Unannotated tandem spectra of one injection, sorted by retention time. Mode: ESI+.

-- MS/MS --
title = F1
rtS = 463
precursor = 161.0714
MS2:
49.0399; 5% | 77.8995; 17% | 92.0211; 17% | 104.0478; 58% | 105.0597; 21%
107.0344; 21% | 108.0407; 99% | 114.0611; 20% | 118.0542; 17% | 120.0412; 22%
121.0805; 22% | 132.0607; 36% | 133.0594; 16% | 134.0766; 25% | 135.0630; 30%
143.0584; 21% | 145.0362; 24% | 161.0683; 100%

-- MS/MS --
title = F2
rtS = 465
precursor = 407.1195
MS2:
91.0609; 25% | 97.0554; 18% | 103.0466; 64% | 104.0598; 50% | 110.0650; 65%
121.0629; 100% | 122.0658; 53% | 123.0754; 49% | 124.0808; 55% | 125.0931; 17%
129.0637; 21% | 216.0948; 20% | 262.0363; 17% | 273.1485; 21% | 275.0192; 16%
282.1050; 36% | 283.1510; 20% | 289.1138; 16% | 298.1658; 20% | 313.1063; 28%
348.1362; 19% | 371.2493; 19% | 377.1629; 24% | 387.2202; 18% | 388.1150; 49%
390.1059; 23% | 405.1139; 19% | 405.2246; 23%

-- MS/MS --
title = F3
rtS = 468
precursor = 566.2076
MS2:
254.0172; 7% | 262.0197; 9% | 269.0251; 7% | 281.0651; 9% | 285.1190; 13%
306.9983; 8% | 310.0572; 16% | 328.0721; 10% | 344.0995; 14% | 354.0889; 11%
356.0630; 100% | 357.0580; 30% | 359.1659; 11% | 374.0738; 18% | 375.0938; 7%
376.1227; 9% | 376.2256; 8% | 397.0907; 17% | 417.0639; 8% | 422.1302; 8%
464.1280; 7% | 474.1663; 12% | 492.2104; 12% | 493.2011; 9% | 538.2090; 26%
539.2072; 14% | 547.1330; 7% | 548.1810; 8%

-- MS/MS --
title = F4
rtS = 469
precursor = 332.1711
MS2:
130.0582; 3% | 264.1096; 100% | 265.1128; 19% | 330.1724; 3%

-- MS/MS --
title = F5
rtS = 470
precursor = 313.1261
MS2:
94.0337; 4% | 107.0486; 100% | 108.0509; 11% | 110.0325; 21% | 115.0547; 12%
117.0419; 4% | 119.0610; 3% | 122.0625; 9% | 125.0826; 4% | 126.0893; 4%
130.0670; 19% | 131.0751; 5% | 137.0436; 45% | 138.0443; 9% | 140.9900; 5%
208.0763; 4% | 262.0979; 4% | 263.0708; 6% | 267.0772; 17% | 267.2650; 4%
283.1060; 12% | 287.0991; 4% | 289.1368; 7% | 294.1140; 12% | 295.0991; 7%
296.1400; 16% | 297.1187; 6% | 311.1377; 7%

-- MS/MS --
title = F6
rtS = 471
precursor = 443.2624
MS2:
107.0466; 33% | 128.0432; 19% | 130.0695; 23% | 233.1208; 100% | 234.1178; 44%
251.1407; 17% | 271.0907; 24% | 272.1230; 17% | 274.1388; 44% | 275.1070; 20%
281.1462; 18% | 285.1077; 22% | 300.1271; 17% | 305.1976; 17% | 310.0998; 31%
313.1099; 17% | 319.0960; 17% | 327.1141; 21% | 341.1729; 18% | 349.0745; 21%
366.2137; 19% | 395.1447; 23% | 399.1054; 23% | 408.1845; 23% | 409.1689; 19%
422.1870; 19% | 423.2446; 17% | 441.1986; 19%

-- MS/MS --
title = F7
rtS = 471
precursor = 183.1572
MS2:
88.0265; 22% | 94.0638; 11% | 95.0699; 38% | 99.0774; 43% | 105.0585; 37%
106.0331; 51% | 107.0552; 54% | 115.0538; 100% | 129.0616; 47% | 147.0971; 35%

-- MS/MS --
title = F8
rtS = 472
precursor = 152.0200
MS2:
92.0422; 52% | 95.0066; 47% | 97.0046; 73% | 97.0889; 23% | 107.0561; 44%
123.1143; 59% | 123.9914; 36% | 125.0056; 100%

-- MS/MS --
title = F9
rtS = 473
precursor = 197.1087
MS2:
94.0532; 9% | 102.0350; 12% | 104.0474; 21% | 106.0599; 9% | 108.0769; 9%
109.1125; 9% | 114.0487; 9% | 115.0536; 100% | 116.0597; 21% | 117.0691; 8%
121.0641; 28% | 122.0617; 45% | 123.0882; 8% | 127.0439; 15% | 128.0523; 33%
129.0567; 18% | 130.0769; 9% | 140.0692; 11% | 141.0527; 18% | 152.1081; 9%
154.0659; 62% | 155.0667; 11% | 164.0967; 10% | 167.0640; 10% | 178.1267; 8%
179.1293; 9% | 181.0800; 23% | 182.0815; 17%

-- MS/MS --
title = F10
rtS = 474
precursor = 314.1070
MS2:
94.0450; 24% | 103.0572; 38% | 105.0269; 20% | 107.0483; 71% | 110.0370; 38%
115.0811; 24% | 116.0494; 90% | 125.0663; 88% | 130.0762; 27% | 137.0411; 92%
146.0529; 25% | 259.1246; 23% | 263.1204; 20% | 268.0874; 35% | 269.1412; 33%
270.2082; 26% | 271.1222; 19% | 279.0737; 21% | 283.1115; 74% | 284.1103; 28%
284.2347; 23% | 288.1331; 20% | 295.2222; 20% | 296.1321; 45% | 297.1162; 67%
298.1282; 29% | 312.1416; 100% | 312.3223; 22%

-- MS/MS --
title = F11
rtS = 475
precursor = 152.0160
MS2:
95.0183; 6% | 96.0058; 9% | 97.0169; 25% | 98.0070; 5% | 107.0807; 10%
108.0191; 3% | 110.9112; 3% | 119.0268; 9% | 120.9123; 3% | 124.0119; 9%
125.0077; 17% | 126.0042; 12% | 133.0701; 4% | 134.0028; 19% | 135.0256; 10%
152.0183; 100%

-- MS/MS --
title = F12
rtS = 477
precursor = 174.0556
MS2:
94.0320; 34% | 102.0046; 26% | 103.0603; 98% | 104.0457; 44% | 113.0635; 10%
117.0452; 20% | 121.0679; 17% | 128.0408; 21% | 129.0459; 23% | 130.0664; 100%
130.1536; 4% | 156.0413; 23%

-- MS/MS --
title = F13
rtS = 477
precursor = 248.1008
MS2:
91.0496; 14% | 102.0447; 8% | 103.0511; 94% | 104.0480; 24% | 105.0316; 4%
108.0416; 5% | 113.1008; 3% | 117.0548; 10% | 118.0606; 13% | 119.0429; 4%
128.0469; 46% | 129.0508; 20% | 130.0649; 100% | 131.0671; 8% | 132.0658; 4%
133.0498; 12% | 146.0599; 66% | 147.0602; 14% | 174.0535; 47%

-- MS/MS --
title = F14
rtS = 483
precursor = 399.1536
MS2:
91.0467; 37% | 98.0923; 51% | 106.0594; 28% | 108.0762; 27% | 128.0730; 26%
132.0745; 25% | 173.0567; 42% | 256.1285; 25% | 278.1656; 23% | 289.1456; 25%
292.0766; 23% | 295.1053; 24% | 303.0677; 25% | 304.1005; 31% | 315.1354; 29%
320.0816; 25% | 326.1158; 23% | 332.1132; 28% | 339.1203; 24% | 349.1312; 36%
360.0360; 32% | 367.1323; 40% | 368.1169; 24% | 380.1400; 45% | 381.1455; 100%
383.1594; 62% | 396.3805; 23% | 397.1864; 41%

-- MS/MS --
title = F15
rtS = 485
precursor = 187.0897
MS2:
75.9978; 14% | 89.0329; 15% | 91.0412; 28% | 92.0170; 15% | 98.0045; 14%
102.0274; 15% | 103.0508; 35% | 104.0526; 26% | 105.0361; 27% | 111.0546; 18%
112.0235; 16% | 114.0871; 19% | 115.0511; 63% | 116.0512; 100% | 117.0516; 31%
118.0621; 20% | 120.0467; 60% | 121.0487; 21% | 125.0650; 16% | 126.0509; 18%
128.9680; 14% | 129.0434; 26% | 130.0362; 44% | 131.0582; 17% | 133.0761; 13%
143.0557; 18% | 144.0825; 14% | 187.0876; 63%

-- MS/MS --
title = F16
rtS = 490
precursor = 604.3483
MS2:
111.0714; 20% | 269.0968; 28% | 273.9777; 19% | 279.0574; 26% | 280.0653; 21%
288.1338; 52% | 297.1294; 22% | 334.0966; 25% | 349.1700; 22% | 352.1206; 20%
370.1551; 20% | 371.1824; 21% | 373.0870; 22% | 374.1515; 32% | 376.1343; 32%
380.1096; 24% | 393.2097; 22% | 407.1375; 21% | 424.1712; 22% | 455.2457; 22%
468.2175; 22% | 469.1201; 20% | 472.1251; 20% | 543.2900; 25% | 560.1196; 20%
587.3259; 100% | 588.3167; 73% | 602.1838; 41%

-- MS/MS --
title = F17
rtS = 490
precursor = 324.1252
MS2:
104.0436; 6% | 107.0435; 9% | 111.0378; 4% | 111.0895; 5% | 114.0756; 4%
115.0602; 7% | 121.0832; 6% | 126.0524; 6% | 133.0416; 4% | 136.0730; 5%
144.0555; 4% | 145.0664; 4% | 168.0576; 4% | 173.0575; 7% | 245.0912; 4%
246.0266; 5% | 252.1010; 6% | 270.0891; 4% | 280.1544; 6% | 281.1365; 4%
295.1631; 5% | 303.1024; 4% | 306.1284; 16% | 307.0130; 5% | 307.1219; 11%
308.1192; 7% | 322.1584; 10% | 324.1246; 100%

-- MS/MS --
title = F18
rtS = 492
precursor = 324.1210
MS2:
91.0446; 5% | 103.0515; 5% | 107.0403; 10% | 109.0559; 5% | 112.0448; 6%
119.0649; 5% | 120.0856; 5% | 121.0909; 5% | 129.0694; 5% | 145.1004; 6%
152.0505; 5% | 159.0581; 5% | 265.1035; 5% | 276.0799; 5% | 279.0222; 5%
281.1422; 6% | 288.0989; 5% | 290.0886; 5% | 294.1323; 5% | 302.2026; 5%
305.0905; 5% | 306.1139; 21% | 306.2474; 5% | 307.1047; 5% | 308.1017; 7%
309.2038; 5% | 322.1494; 20% | 324.1218; 100%

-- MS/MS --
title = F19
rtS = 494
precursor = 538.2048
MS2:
207.9878; 12% | 255.9742; 17% | 276.9876; 11% | 278.0419; 12% | 279.1398; 11%
282.0811; 11% | 288.1364; 13% | 295.0383; 13% | 310.0708; 40% | 328.0759; 42%
329.0821; 15% | 346.0735; 12% | 351.0809; 23% | 421.1845; 13% | 436.1312; 14%
474.1908; 65% | 475.1943; 23% | 476.1874; 11% | 477.1395; 21% | 492.2023; 14%
493.2035; 17% | 510.2054; 62% | 511.2102; 21% | 513.2120; 12% | 519.2273; 18%
520.2023; 19% | 536.2040; 21% | 538.2028; 100%

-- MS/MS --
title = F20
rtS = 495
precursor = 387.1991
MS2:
91.0486; 4% | 99.0429; 4% | 105.0458; 4% | 107.0470; 6% | 116.0757; 4%
122.0608; 6% | 123.0805; 14% | 131.0459; 5% | 134.0534; 6% | 253.1043; 4%
289.1350; 4% | 305.8337; 4% | 312.1170; 4% | 322.1329; 5% | 323.1302; 6%
327.1470; 5% | 350.1262; 9% | 351.1555; 4% | 353.1253; 4% | 354.2668; 4%
356.1870; 11% | 360.1042; 4% | 369.1864; 100% | 370.1888; 26% | 371.1646; 7%
385.1819; 5% | 385.2545; 5% | 387.1942; 37%

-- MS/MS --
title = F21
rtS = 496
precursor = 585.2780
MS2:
100.0749; 1% | 102.0690; 1% | 125.0676; 1% | 258.1089; 1% | 267.1041; 1%
281.0729; 1% | 312.1207; 1% | 314.1287; 1% | 329.1136; 1% | 344.1300; 1%
344.6943; 1% | 354.1614; 1% | 364.1084; 2% | 367.1609; 1% | 369.1114; 1%
373.1641; 1% | 374.1268; 1% | 377.0580; 1% | 394.1771; 1% | 413.1536; 1%
417.0949; 1% | 431.3331; 2% | 441.0349; 1% | 538.2065; 1% | 567.1697; 1%
582.4155; 1% | 583.2354; 3% | 585.2838; 100%

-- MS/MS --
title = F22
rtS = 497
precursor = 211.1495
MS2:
94.0556; 4% | 98.0555; 100% | 99.0614; 6% | 108.0783; 5% | 110.0593; 7%
112.0250; 3% | 114.0893; 59% | 115.0899; 5% | 125.0691; 4% | 127.0837; 3%
138.1266; 24% | 139.1220; 4% | 140.0423; 5% | 155.1543; 5% | 183.1528; 5%
211.1463; 12%

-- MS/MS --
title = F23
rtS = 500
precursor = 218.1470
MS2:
106.0387; 27% | 108.0519; 14% | 123.0648; 10% | 133.0494; 38% | 134.0534; 4%
150.0781; 100% | 151.0782; 9% | 162.0772; 25%

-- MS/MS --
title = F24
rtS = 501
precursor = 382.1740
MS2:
119.0787; 11% | 125.0731; 11% | 130.0655; 100% | 131.0603; 17% | 156.0754; 16%
158.0625; 68% | 159.0605; 19% | 261.0497; 10% | 264.0977; 14% | 273.0862; 20%
274.0956; 16% | 277.0840; 11% | 280.1791; 15% | 287.9855; 10% | 291.1045; 11%
300.1286; 11% | 305.1794; 12% | 306.0834; 20% | 307.0962; 11% | 336.0787; 11%
339.1022; 16% | 344.2374; 12% | 362.1296; 27% | 364.0701; 11% | 364.1607; 12%
365.1318; 12% | 366.1768; 14% | 380.1547; 38%

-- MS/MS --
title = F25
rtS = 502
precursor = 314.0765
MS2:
96.0879; 45% | 108.0459; 74% | 109.0779; 32% | 110.0721; 100% | 118.0594; 51%
120.0455; 32% | 122.0586; 35% | 123.0886; 37% | 129.0566; 50% | 130.0567; 38%
132.0477; 77% | 143.0621; 41% | 146.0570; 41% | 151.0531; 48% | 173.1384; 28%
255.1800; 32% | 264.0493; 47% | 265.1147; 41% | 270.1508; 49% | 272.0859; 34%
277.0965; 63% | 281.1238; 45% | 284.1281; 51% | 287.0979; 35% | 295.1501; 63%
296.1330; 81% | 297.1121; 72% | 312.1407; 68%

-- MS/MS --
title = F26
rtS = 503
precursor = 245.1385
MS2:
91.0514; 5% | 98.0535; 17% | 103.0514; 52% | 104.0553; 4% | 105.0679; 4%
112.0264; 4% | 120.0785; 100% | 121.0806; 10% | 125.0684; 5% | 131.0489; 4%
137.0695; 4% | 153.0661; 6% | 154.0734; 17%

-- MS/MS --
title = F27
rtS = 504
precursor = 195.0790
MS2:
98.0556; 24% | 102.0397; 13% | 103.0620; 23% | 104.0561; 34% | 106.0595; 18%
107.0396; 4% | 108.0674; 9% | 109.0838; 16% | 115.0479; 16% | 116.9383; 8%
121.0683; 20% | 125.0669; 100% | 135.0757; 19%

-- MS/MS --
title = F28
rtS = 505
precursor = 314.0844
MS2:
78.9733; 25% | 91.0452; 29% | 95.0768; 32% | 97.0751; 21% | 103.0483; 28%
107.0957; 32% | 110.0342; 23% | 117.0277; 21% | 122.0541; 25% | 123.0446; 30%
125.8574; 21% | 128.0538; 23% | 130.0843; 35% | 137.0624; 32% | 158.1105; 24%
253.1308; 25% | 257.1401; 27% | 269.1834; 23% | 279.2258; 25% | 281.1204; 32%
283.1054; 34% | 291.1387; 27% | 295.0914; 24% | 297.1261; 55% | 298.1118; 31%
298.1818; 33% | 299.1522; 34% | 312.1492; 100%

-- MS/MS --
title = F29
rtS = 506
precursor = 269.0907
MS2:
53.0378; 26% | 91.0477; 24% | 94.0296; 21% | 95.0563; 14% | 102.0424; 16%
103.0515; 78% | 105.0633; 21% | 106.0596; 37% | 108.0619; 40% | 109.0741; 28%
110.0991; 21% | 111.0674; 16% | 115.0443; 18% | 117.0543; 25% | 118.0604; 25%
120.0434; 21% | 121.0618; 13% | 122.0727; 29% | 124.1018; 30% | 130.0582; 45%
131.0538; 16% | 132.0446; 15% | 133.0727; 24% | 135.0668; 14% | 145.0710; 24%
252.1033; 26% | 253.1017; 19% | 269.0910; 100%

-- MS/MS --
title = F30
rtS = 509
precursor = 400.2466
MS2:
107.0388; 2% | 120.0770; 2% | 125.0915; 2% | 130.0561; 2% | 259.1027; 2%
264.0695; 2% | 265.1480; 2% | 266.1036; 2% | 266.1716; 2% | 267.0933; 2%
278.1726; 2% | 286.0891; 2% | 287.0883; 2% | 297.0763; 3% | 307.0705; 2%
326.0930; 2% | 335.0898; 2% | 338.2415; 5% | 340.1779; 3% | 341.1956; 6%
353.1331; 2% | 363.1476; 2% | 374.3861; 2% | 382.2246; 3% | 384.1249; 2%
398.2460; 2% | 398.3360; 4% | 400.2439; 100%

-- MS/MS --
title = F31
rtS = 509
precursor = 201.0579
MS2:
94.0435; 24% | 101.0513; 21% | 102.0437; 29% | 103.0627; 10% | 105.0395; 27%
111.0575; 22% | 115.0573; 100% | 116.0579; 80% | 117.0602; 51% | 129.0331; 21%
130.0607; 23% | 143.0657; 21% | 144.0787; 20% | 168.9194; 10% | 173.0495; 24%
190.0211; 32%

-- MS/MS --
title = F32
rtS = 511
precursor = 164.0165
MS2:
93.0556; 25% | 103.0147; 4% | 104.0479; 22% | 105.0690; 100% | 106.0772; 12%
109.0513; 9% | 113.8616; 9% | 118.0623; 17% | 120.0504; 10% | 121.0444; 16%
123.1089; 13%

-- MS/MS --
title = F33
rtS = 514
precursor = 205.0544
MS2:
102.0454; 18% | 103.0512; 100% | 104.0539; 7% | 131.0474; 4% | 187.0410; 15%

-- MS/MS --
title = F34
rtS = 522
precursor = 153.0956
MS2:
94.9698; 7% | 95.0564; 82% | 95.9080; 5% | 96.0629; 35% | 97.0395; 78%
109.0672; 24% | 110.0485; 28% | 123.0508; 23% | 124.0606; 100% | 125.0623; 43%
133.0580; 30% | 134.0542; 24%

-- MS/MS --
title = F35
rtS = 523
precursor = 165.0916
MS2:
53.0809; 10% | 91.0495; 12% | 102.0498; 10% | 104.0600; 10% | 105.0660; 100%
106.0710; 27% | 107.0505; 14% | 108.0475; 11% | 119.0639; 6% | 121.0779; 15%
133.0704; 21% | 134.0785; 7% | 137.1356; 11% | 149.0981; 7%

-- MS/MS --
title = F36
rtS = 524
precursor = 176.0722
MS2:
102.0430; 21% | 103.0512; 82% | 104.0522; 21% | 105.0594; 9% | 117.0591; 4%
118.0641; 43% | 119.0728; 4% | 128.0449; 5% | 129.0489; 4% | 130.0635; 100%
131.0672; 15% | 133.0497; 7% | 147.0636; 4% | 148.0673; 4% | 176.0740; 8%

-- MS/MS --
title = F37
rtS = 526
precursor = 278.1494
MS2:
91.0381; 4% | 102.0823; 7% | 104.0537; 4% | 107.0481; 41% | 108.0542; 12%
109.0740; 11% | 110.0842; 6% | 111.0583; 7% | 112.9964; 4% | 114.0849; 21%
115.0490; 4% | 116.0605; 12% | 117.0515; 5% | 120.0754; 6% | 121.0633; 23%
122.0777; 7% | 123.0866; 5% | 129.0563; 4% | 130.0547; 8% | 136.0995; 5%
137.0699; 9% | 138.0973; 4% | 170.0864; 4% | 248.0776; 4% | 260.1009; 6%
261.1030; 9% | 276.1432; 9% | 278.1465; 100%

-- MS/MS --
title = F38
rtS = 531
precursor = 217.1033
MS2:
91.0493; 6% | 100.0370; 11% | 103.0518; 37% | 104.0518; 4% | 117.0523; 6%
118.0630; 65% | 119.0691; 5% | 130.0637; 100% | 131.0680; 14% | 157.0737; 8%
158.0630; 4%

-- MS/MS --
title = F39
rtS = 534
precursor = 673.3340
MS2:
94.0596; 6% | 253.0855; 5% | 270.0889; 5% | 294.1021; 8% | 302.1071; 6%
306.1591; 6% | 310.1306; 5% | 313.0794; 7% | 313.7924; 5% | 328.1350; 5%
329.0556; 8% | 350.1955; 8% | 360.1124; 6% | 361.1604; 6% | 370.1228; 7%
383.1134; 9% | 389.2119; 5% | 428.0260; 6% | 430.3917; 5% | 454.1705; 6%
456.1536; 8% | 457.2185; 7% | 458.1631; 15% | 459.1400; 24% | 460.1503; 9%
461.1863; 5% | 640.1374; 6% | 673.3366; 100%

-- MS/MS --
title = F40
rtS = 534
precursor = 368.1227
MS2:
93.0468; 11% | 107.0517; 32% | 111.0430; 12% | 117.0555; 22% | 126.0392; 17%
127.0530; 12% | 257.0890; 14% | 258.0797; 18% | 272.1033; 38% | 273.1037; 13%
273.9911; 12% | 288.1115; 12% | 296.1290; 20% | 306.1315; 19% | 322.1199; 40%
323.1417; 18% | 324.1202; 28% | 324.2209; 17% | 325.0928; 13% | 333.0700; 17%
335.1865; 16% | 348.1122; 14% | 349.1234; 23% | 350.1282; 100% | 351.1316; 44%
354.1467; 17% | 355.1091; 13% | 366.1674; 94%

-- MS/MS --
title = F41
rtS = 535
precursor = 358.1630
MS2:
96.0410; 10% | 98.0896; 10% | 100.0750; 100% | 110.0591; 8% | 115.0748; 10%
118.0717; 9% | 128.0706; 8% | 142.0851; 11% | 153.0658; 10% | 154.0592; 13%
156.0661; 8% | 217.0878; 9% | 252.1107; 8% | 262.1416; 9% | 272.1401; 8%
286.1093; 9% | 295.1268; 9% | 296.1568; 13% | 298.1369; 9% | 299.1117; 50%
306.1051; 8% | 311.1106; 8% | 339.1741; 15% | 340.1626; 15% | 341.1645; 9%
344.0797; 9% | 356.1928; 12% | 356.6529; 8%

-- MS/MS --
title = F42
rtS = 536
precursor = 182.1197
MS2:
91.0577; 13% | 93.0532; 11% | 97.0813; 14% | 103.0465; 61% | 105.9930; 9%
107.0402; 88% | 111.0884; 80% | 112.0298; 37% | 113.9877; 65% | 115.0362; 27%
118.0391; 50% | 119.0382; 29% | 120.0553; 41% | 122.0833; 34% | 133.0739; 49%
134.0814; 37% | 137.8255; 27% | 139.0882; 18% | 141.0533; 37% | 148.0640; 28%
150.0640; 25% | 154.0245; 38% | 161.1427; 100% | 165.0851; 23%

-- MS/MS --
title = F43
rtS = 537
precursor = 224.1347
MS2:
91.0494; 32% | 92.0539; 4% | 102.0440; 9% | 103.0515; 58% | 104.0590; 19%
105.0650; 30% | 107.0480; 67% | 108.0521; 6% | 118.0413; 11% | 119.0476; 48%
120.0548; 13% | 121.0626; 37% | 122.0697; 7% | 123.0461; 3% | 131.0486; 7%
133.0626; 11% | 134.0707; 21% | 135.0453; 37% | 149.0621; 4% | 150.0676; 34%
151.0561; 4% | 165.0918; 100% | 166.0948; 10%

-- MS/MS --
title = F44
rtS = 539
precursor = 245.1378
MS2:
91.0502; 4% | 98.0553; 31% | 99.0571; 4% | 103.0516; 42% | 104.0556; 4%
120.0787; 100% | 121.0818; 12% | 125.0682; 3% | 137.0690; 3% | 153.0667; 3%
154.0733; 10%

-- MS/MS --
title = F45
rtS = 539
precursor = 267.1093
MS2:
95.0544; 14% | 98.0931; 10% | 107.0680; 11% | 109.0700; 10% | 111.1159; 8%
115.0759; 7% | 120.0791; 10% | 123.0761; 12% | 128.0919; 11% | 129.0673; 12%
130.0638; 5% | 140.0437; 15% | 166.1079; 14% | 170.0697; 11% | 206.0798; 11%
248.1593; 9% | 251.1140; 12% | 251.2701; 9% | 257.1235; 11% | 264.7035; 5%
265.1002; 100%

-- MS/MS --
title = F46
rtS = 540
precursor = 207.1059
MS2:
89.0288; 49% | 93.0483; 54% | 95.0531; 41% | 103.0471; 92% | 104.0694; 35%
104.9906; 18% | 105.0620; 91% | 106.0614; 68% | 107.0655; 85% | 108.0579; 100%
109.0746; 53% | 114.1111; 46% | 117.0708; 63% | 118.0461; 34% | 119.0550; 52%
122.0734; 45% | 128.0565; 25% | 129.0545; 38% | 131.0652; 84% | 133.0732; 51%
134.0831; 55% | 135.0947; 51% | 139.1191; 39% | 145.0603; 90% | 147.0930; 48%
149.1036; 77% | 167.0679; 25% | 187.0381; 35%

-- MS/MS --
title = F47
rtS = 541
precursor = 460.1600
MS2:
100.0404; 22% | 105.0653; 32% | 117.0497; 31% | 124.0846; 23% | 150.0503; 25%
158.0578; 22% | 173.0550; 29% | 201.0465; 24% | 265.1418; 34% | 268.1139; 38%
277.1426; 32% | 313.0554; 24% | 327.1130; 23% | 340.1175; 22% | 353.1105; 32%
360.1453; 23% | 368.0951; 28% | 369.1405; 28% | 370.0920; 24% | 414.2365; 30%
424.1482; 41% | 429.1812; 36% | 441.1244; 100% | 442.1510; 60% | 443.1912; 27%
444.1338; 32% | 445.1395; 29% | 458.1905; 38%

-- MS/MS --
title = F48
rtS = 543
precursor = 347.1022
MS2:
91.0538; 2% | 101.0043; 1% | 107.0545; 2% | 117.0654; 2% | 128.1096; 2%
130.0631; 4% | 133.0735; 2% | 260.0000; 1% | 261.1242; 2% | 278.1126; 2%
279.0728; 2% | 283.1320; 1% | 288.1790; 2% | 289.1023; 1% | 299.0475; 2%
301.0720; 2% | 302.1270; 2% | 305.1250; 1% | 306.1458; 2% | 317.0656; 5%
323.1176; 2% | 327.1427; 2% | 328.1393; 2% | 329.1278; 3% | 330.1159; 2%
331.1705; 1% | 345.1442; 4% | 347.1041; 100%

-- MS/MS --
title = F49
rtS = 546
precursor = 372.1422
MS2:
97.0635; 3% | 103.0565; 3% | 105.0721; 3% | 106.0621; 5% | 112.0722; 3%
130.0670; 5% | 131.0460; 3% | 136.1607; 3% | 156.0959; 3% | 250.1365; 3%
270.0443; 5% | 275.1121; 3% | 277.0923; 3% | 282.1452; 3% | 287.1156; 5%
293.1128; 4% | 297.0866; 4% | 302.0903; 3% | 307.1562; 4% | 335.1517; 4%
342.1265; 3% | 353.1319; 7% | 354.1272; 4% | 355.1312; 11% | 356.1213; 4%
359.1413; 3% | 370.1610; 19% | 372.1429; 100%

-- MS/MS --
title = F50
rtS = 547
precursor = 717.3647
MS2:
275.0985; 2% | 290.1714; 2% | 298.0827; 3% | 311.1489; 3% | 333.0616; 2%
372.1371; 3% | 393.1714; 3% | 394.1355; 3% | 400.1476; 2% | 405.0615; 2%
406.1328; 3% | 407.1464; 4% | 421.1945; 2% | 422.2656; 2% | 427.0607; 2%
429.1947; 2% | 430.1490; 2% | 438.2161; 2% | 441.1077; 3% | 456.1797; 2%
461.1677; 3% | 474.0719; 2% | 483.1727; 2% | 539.1746; 3% | 597.1948; 2%
697.2560; 3% | 715.2493; 2% | 717.3638; 100%

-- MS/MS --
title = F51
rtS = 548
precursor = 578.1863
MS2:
144.0774; 3% | 265.0834; 12% | 289.9983; 4% | 293.0755; 5% | 295.1170; 5%
297.1220; 3% | 301.1555; 5% | 313.1543; 4% | 327.0813; 4% | 338.1352; 10%
368.1374; 4% | 382.1387; 8% | 410.1362; 4% | 428.1257; 33% | 429.1328; 6%
430.1259; 4% | 445.1331; 6% | 446.1397; 32% | 447.1516; 6% | 450.1694; 5%
457.1415; 5% | 522.1608; 4% | 538.0352; 4% | 546.1770; 3% | 559.2189; 4%
575.2138; 7% | 576.3661; 13% | 578.1888; 100%

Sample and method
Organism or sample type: Bacteria (unidentified marine isolate)
Instrument: micrOTOF-Q II
Method: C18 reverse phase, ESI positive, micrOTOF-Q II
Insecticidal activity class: B
Medium: A1 liquid medium
Material: bacterial culture extract
Extract: ethyl acetate
Project: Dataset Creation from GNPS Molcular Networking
